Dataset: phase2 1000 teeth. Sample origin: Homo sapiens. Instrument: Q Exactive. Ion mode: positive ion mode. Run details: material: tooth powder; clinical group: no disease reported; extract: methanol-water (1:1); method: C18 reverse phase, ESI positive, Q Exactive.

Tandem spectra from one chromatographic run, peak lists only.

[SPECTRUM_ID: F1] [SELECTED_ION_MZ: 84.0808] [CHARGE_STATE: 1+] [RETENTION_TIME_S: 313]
MZ  Relative (%)
84.045  100
84.056  15
84.081  47
84.235  2

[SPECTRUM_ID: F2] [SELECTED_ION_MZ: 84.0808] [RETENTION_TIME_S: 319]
MZ  Relative (%)
83.321  2
84.045  100
84.056  22
84.081  45

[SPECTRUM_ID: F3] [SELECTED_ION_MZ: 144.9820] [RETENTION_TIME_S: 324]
MZ  Relative (%)
100.112  20
103.956  14
121.966  100
144.982  6

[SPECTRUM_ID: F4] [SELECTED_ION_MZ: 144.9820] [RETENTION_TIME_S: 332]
MZ  Relative (%)
100.112  17
103.956  14
121.966  100
144.982  7

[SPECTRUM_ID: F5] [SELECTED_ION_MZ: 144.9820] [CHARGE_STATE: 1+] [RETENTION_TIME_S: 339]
MZ  Relative (%)
100.112  15
103.956  15
121.966  100
144.982  7

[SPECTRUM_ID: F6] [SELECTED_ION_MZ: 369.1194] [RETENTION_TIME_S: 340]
MZ  Relative (%)
119.086  48
137.906  6
153.047  5
154.078  45
196.934  10
214.945  18
219.015  100
272.966  9
274.981  14
326.116  9

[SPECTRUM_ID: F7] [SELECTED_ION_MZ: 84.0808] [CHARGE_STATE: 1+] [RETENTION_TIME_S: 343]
MZ  Relative (%)
84.044  100
84.056  22
84.064  14
84.081  53

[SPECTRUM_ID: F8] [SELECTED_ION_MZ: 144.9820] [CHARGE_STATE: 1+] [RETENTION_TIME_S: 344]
MZ  Relative (%)
100.112  13
103.956  15
121.966  100
144.982  7

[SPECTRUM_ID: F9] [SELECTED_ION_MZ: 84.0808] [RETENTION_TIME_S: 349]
MZ  Relative (%)
81.605  4
84.081  100

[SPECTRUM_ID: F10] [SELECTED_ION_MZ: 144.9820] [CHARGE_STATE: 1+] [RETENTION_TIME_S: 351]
MZ  Relative (%)
100.112  14
103.956  15
121.966  100
144.982  8

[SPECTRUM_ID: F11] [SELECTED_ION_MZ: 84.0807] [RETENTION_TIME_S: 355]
MZ  Relative (%)
82.948  2
84.044  100
84.056  14
84.081  59

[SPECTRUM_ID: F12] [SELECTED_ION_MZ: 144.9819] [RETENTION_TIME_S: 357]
MZ  Relative (%)
100.112  11
103.956  15
121.966  100
144.982  8

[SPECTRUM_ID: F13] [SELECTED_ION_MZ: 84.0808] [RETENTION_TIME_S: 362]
MZ  Relative (%)
84.045  100
84.056  22
84.081  59

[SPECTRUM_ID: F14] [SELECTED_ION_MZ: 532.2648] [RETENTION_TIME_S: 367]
MZ  Relative (%)
263.046  22
319.109  45
375.172  100
431.234  44
487.297  28
532.264  35

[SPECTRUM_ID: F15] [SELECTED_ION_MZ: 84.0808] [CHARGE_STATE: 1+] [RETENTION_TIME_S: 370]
MZ  Relative (%)
84.045  100
84.056  20
84.064  13
84.081  64

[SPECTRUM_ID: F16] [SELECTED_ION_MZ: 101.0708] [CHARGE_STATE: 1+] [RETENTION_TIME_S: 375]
MZ  Relative (%)
101.034  18
101.071  100
101.079  26
101.107  5
101.115  7

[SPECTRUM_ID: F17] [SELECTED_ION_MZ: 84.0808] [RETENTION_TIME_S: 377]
MZ  Relative (%)
78.894  4
84.081  100

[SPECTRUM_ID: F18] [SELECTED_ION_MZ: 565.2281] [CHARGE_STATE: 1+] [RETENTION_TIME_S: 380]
MZ  Relative (%)
274.063  3
281.141  3
316.110  14
358.157  100
373.078  7
415.124  25
565.229  75

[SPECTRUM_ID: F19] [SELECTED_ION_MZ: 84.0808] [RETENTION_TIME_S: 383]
MZ  Relative (%)
84.044  100
84.056  30
84.081  75

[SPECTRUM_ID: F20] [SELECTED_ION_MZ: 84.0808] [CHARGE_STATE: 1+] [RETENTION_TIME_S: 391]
MZ  Relative (%)
84.045  100
84.056  41
84.064  22
84.081  89

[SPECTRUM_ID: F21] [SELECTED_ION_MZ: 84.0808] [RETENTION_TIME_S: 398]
MZ  Relative (%)
84.045  90
84.056  37
84.064  21
84.081  100

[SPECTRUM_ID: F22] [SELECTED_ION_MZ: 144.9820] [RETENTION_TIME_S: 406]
MZ  Relative (%)
100.112  10
103.956  16
121.966  100
144.982  7

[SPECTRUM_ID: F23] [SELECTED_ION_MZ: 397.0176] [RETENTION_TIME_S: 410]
MZ  Relative (%)
105.070  100
106.073  61
178.984  4
270.034  5
369.023  8
397.021  5

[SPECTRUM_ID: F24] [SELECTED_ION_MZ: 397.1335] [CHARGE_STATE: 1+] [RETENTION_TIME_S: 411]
MZ  Relative (%)
105.070  74
106.073  45
133.101  2
154.078  6
178.984  3
219.015  3
270.034  4
274.981  4
369.023  15
397.134  100

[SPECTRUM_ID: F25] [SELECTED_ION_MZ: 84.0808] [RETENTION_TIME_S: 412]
MZ  Relative (%)
84.045  71
84.056  43
84.064  36
84.081  100

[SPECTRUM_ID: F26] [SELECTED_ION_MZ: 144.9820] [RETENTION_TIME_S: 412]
MZ  Relative (%)
100.112  11
103.956  15
121.966  100
144.982  8

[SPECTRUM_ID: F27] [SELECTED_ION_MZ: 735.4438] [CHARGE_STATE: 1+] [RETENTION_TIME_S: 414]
MZ  Relative (%)
86.096  14
184.073  100
185.077  12
735.444  38

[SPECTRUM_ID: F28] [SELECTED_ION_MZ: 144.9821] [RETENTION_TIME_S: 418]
MZ  Relative (%)
100.112  11
103.956  15
121.966  100
144.982  8

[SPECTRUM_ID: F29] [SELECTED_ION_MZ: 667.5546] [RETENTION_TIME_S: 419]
MZ  Relative (%)
145.122  100
146.126  29
447.347  10

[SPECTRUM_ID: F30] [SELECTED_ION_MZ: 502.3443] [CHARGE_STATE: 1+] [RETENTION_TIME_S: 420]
MZ  Relative (%)
289.098  6
345.162  27
401.224  100
457.286  56
485.282  24
